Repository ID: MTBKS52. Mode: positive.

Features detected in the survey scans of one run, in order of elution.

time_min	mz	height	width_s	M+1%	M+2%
17.76	537.516	2.9e1	6	-	-
17.76	304.979	1.7e1	4	-	-
17.76	529.444	1.4e1	4	-	-
17.77	577.544	3.8e1	14	-	-
17.77	524.512	3.8e1	8	-	-
17.77	617.564	2.9e1	5	-	-
17.77	597.515	2.7e1	4	-	-
17.77	257.142	1.0e1	4	-	-
17.77	623.627	3.3e1	9	-	-
17.77	401.937	3.3e1	2	-	-
17.77	525.522	2.2e1	5	-	-
17.77	542.571	2.0e1	5	-	-
17.77	558.505	1.5e1	7	-	-
17.77	173.080	1.3e1	7	-	-
17.78	676.676	4.4e1	6	-	-
17.78	540.542	4.2e1	9	-	-
17.78	663.664	2.8e1	6	-	-
17.78	498.495	2.7e1	3	-	-
17.78	523.494	2.2e1	2	-	-
17.78	722.752	1.5e1	3	-	-
17.79	660.646	3.9e1	5	-	-
17.79	701.667	2.0e1	5	-	-
17.79	236.974	1.2e1	7	-	-
17.80	665.683	3.2e1	5	-	-
17.80	640.672	1.8e1	5	-	-
17.82	156.995	3.9e1	3	-	-
17.83	139.926	3.4e1	3	-	-
17.83	240.893	4.2e1	4	-	-
17.83	178.997	3.7e1	3	-	-
17.83	520.715	3.2e1	4	-	-
17.83	163.995	2.6e1	6	-	-
17.83	516.748	2.0e1	5	-	-
17.84	432.813	1.4e1	4	-	-
17.85	124.962	2.4e1	5	-	-
17.86	475.713	1.4e1	4	-	-
17.86	139.471	1.3e1	4	-	-
17.86	390.819	6.1e0	4	-	-
17.87	256.908	2.9e1	4	-	-
17.87	158.013	1.6e1	4	-	-
17.87	109.970	1.3e1	3	-	-
17.89	391.792	1.9e1	3	-	-
17.89	199.987	1.8e1	4	-	-
17.89	257.908	1.2e1	3	-	-
17.90	102.094	1.4e1	5	-	-
17.90	312.885	7.1e0	5	-	-
17.91	110.522	4.0e1	15	-	-
17.91	108.964	1.0e1	4	-	-
17.92	109.021	1.6e1	6	-	-
17.93	122.968	1.1e1	4	-	-
17.93	261.871	8.7e0	2	-	-
17.94	112.962	4.4e1	7	-	-
17.94	566.716	1.7e1	4	-	-
17.94	376.811	1.5e1	4	-	-
17.94	316.800	4.6e0	4	-	-
17.95	144.986	3.8e1	5	-	-
17.95	126.966	2.6e1	11	-	-
17.95	449.792	1.5e1	5	-	-
17.95	148.473	1.2e1	4	-	-
17.96	247.869	1.5e1	4	-	-
17.96	125.470	1.2e1	7	-	-
17.96	218.876	1.0e1	6	-	-
17.96	714.576	8.1e0	6	-	-
17.97	263.873	4.3e1	12	-	-
17.97	512.833	3.7e1	7	-	-
17.97	136.466	1.6e1	4	-	-
17.97	507.712	1.1e1	3	-	-
17.97	359.825	8.1e0	5	-	-
17.97	107.960	7.1e0	5	-	-
17.97	538.703	6.7e0	5	-	-
17.97	441.801	6.1e0	5	-	-
17.97	374.812	4.1e0	3	-	-
17.98	202.018	1.5e1	8	-	-
17.98	642.639	1.0e1	5	-	-
17.98	786.556	6.1e0	3	-	-
17.99	318.799	3.6e1	4	-	-
17.99	260.884	3.2e1	4	-	-
17.99	262.863	3.1e1	4	-	-
17.99	146.982	2.4e1	4	-	-
17.99	305.903	2.2e1	4	-	-
17.99	425.786	1.4e1	4	-	-
17.99	115.966	2.9e1	5	-	-
17.99	199.991	2.0e1	6	-	-
18.00	361.797	2.4e1	7	-	-
18.00	185.918	1.4e1	4	-	-
18.00	127.969	1.3e1	5	-	-
18.01	334.792	1.1e1	5	-	-
18.01	204.977	8.7e0	6	-	-
18.02	153.006	2.3e1	10	-	-
18.02	134.479	7.1e0	7	-	-
18.03	129.959	1.8e1	6	-	-
18.03	160.979	1.0e1	5	-	-
18.03	208.421	6.1e0	6	-	-
18.03	108.962	5.2e0	8	-	-
18.03	253.858	4.1e0	3	-	-
18.04	131.937	1.7e1	4	-	-
18.04	510.718	9.1e0	3	-	-
18.05	300.894	1.9e1	4	-	-
18.05	136.462	1.4e1	7	-	-
18.05	235.870	9.1e0	6	-	-
18.05	422.834	8.1e0	4	-	-
18.05	130.001	5.1e0	5	-	-
18.05	171.994	4.2e1	7	-	-
18.05	102.090	1.1e1	8	-	-
18.05	113.022	5.1e0	7	-	-
18.05	139.028	4.1e0	6	-	-
18.06	115.971	3.7e1	13	-	-
18.06	131.977	1.7e1	5	-	-
18.06	248.869	1.5e1	5	-	-
18.06	148.972	8.1e0	4	-	-
18.07	365.800	1.7e1	5	-	-
18.07	100.016	6.1e0	5	-	-
18.07	528.700	6.1e0	5	-	-
18.08	103.962	1.2e1	3	-	-
18.09	303.893	4.2e1	6	-	-
18.09	156.010	3.0e1	8	-	-
18.10	140.965	2.3e1	8	-	-
18.10	305.902	2.0e1	3	-	-
18.10	138.998	1.5e1	4	-	-
18.10	412.800	7.1e0	4	-	-
18.10	170.978	5.1e0	5	-	-
18.10	480.733	3.0e1	5	-	-
18.10	184.988	2.8e1	8	-	-
18.10	165.455	1.0e1	4	-	-
18.10	125.967	9.7e0	7	-	-
18.10	286.894	6.6e0	3	-	-
18.10	127.974	5.1e0	5	-	-
18.10	425.771	4.1e0	4	-	-
18.11	131.973	1.2e1	5	-	-
18.11	155.973	1.0e1	4	-	-
18.11	225.900	8.1e0	4	-	-
18.11	334.794	8.1e0	5	-	-
18.11	626.633	8.1e0	6	-	-
18.12	117.938	2.1e1	3	-	-
18.13	115.967	3.5e1	5	-	-
18.13	244.873	3.1e1	3	-	-
18.13	171.997	2.7e1	4	-	-
18.13	156.971	1.9e1	6	-	-
18.14	275.897	3.1e1	3	-	-
18.14	108.967	1.1e1	3	-	-
18.14	398.754	7.1e0	6	-	-
18.14	133.975	4.1e0	4	-	-
18.15	201.008	3.4e1	6	-	-
18.15	247.871	2.0e1	5	-	-
18.15	512.825	1.6e1	3	-	-
18.16	261.871	9.1e0	4	-	-
18.16	213.889	6.1e0	4	-	-
18.16	509.727	2.2e1	4	-	-
18.16	414.753	2.0e1	3	-	-
18.17	111.519	5.1e0	5	-	-
18.18	145.933	2.8e1	7	-	-
18.18	276.901	2.6e1	5	-	-
18.18	275.891	1.4e1	4	-	-
18.20	318.799	2.2e1	4	-	-
18.20	140.960	2.1e1	13	-	-
18.20	260.883	1.7e1	2	-	-
18.20	248.877	1.5e1	4	-	-
18.20	262.854	1.0e1	6	-	-
18.20	277.917	9.2e0	3	-	-
18.20	136.459	6.1e0	7	-	-
18.21	263.876	4.0e1	9	-	-
18.21	112.964	2.9e1	10	-	-
18.21	193.923	2.6e1	12	-	-
18.21	100.016	8.1e0	2	-	-
18.21	202.023	8.1e0	6	-	-
18.22	103.958	8.1e0	7	-	-
18.22	135.948	8.1e0	6	-	-
18.23	165.450	1.1e1	8	-	-
18.23	105.963	7.1e0	4	-	-
18.23	334.801	5.1e0	6	-	-
18.24	108.964	8.1e0	7	-	-
18.25	276.903	2.6e1	5	-	-
18.25	118.945	1.6e1	4	-	-
18.25	480.711	1.0e1	4	-	-
18.25	364.781	7.1e0	5	-	-
18.26	409.801	4.4e0	4	-	-
18.27	185.988	3.0e1	5	-	-
18.27	293.847	1.2e1	4	-	-
18.27	334.801	5.1e0	6	-	-
18.28	363.792	3.0e1	6	-	-
18.28	102.093	1.2e1	5	-	-
18.29	217.858	8.1e0	4	-	-
18.29	507.716	5.1e0	3	-	-
18.30	303.884	2.1e1	3	-	-
18.30	117.965	1.3e1	4	-	-
18.31	107.952	8.1e0	6	-	-
18.32	238.947	5.1e0	3	-	-
18.32	112.962	1.4e1	3	-	-
18.33	185.993	2.1e1	5	-	-
18.33	102.098	1.8e1	5	-	-
18.33	415.745	8.1e0	4	-	-
18.34	305.909	1.4e1	6	-	-
18.35	235.878	1.1e1	10	-	-
18.35	234.957	8.1e0	5	-	-
18.35	107.074	6.1e0	5	-	-
18.35	108.968	6.1e0	4	-	-
18.36	114.968	3.8e1	5	-	-
18.37	414.755	8.1e0	3	-	-
18.37	129.958	7.1e0	3	-	-
18.37	127.969	5.1e0	6	-	-
18.38	117.940	2.7e1	8	-	-
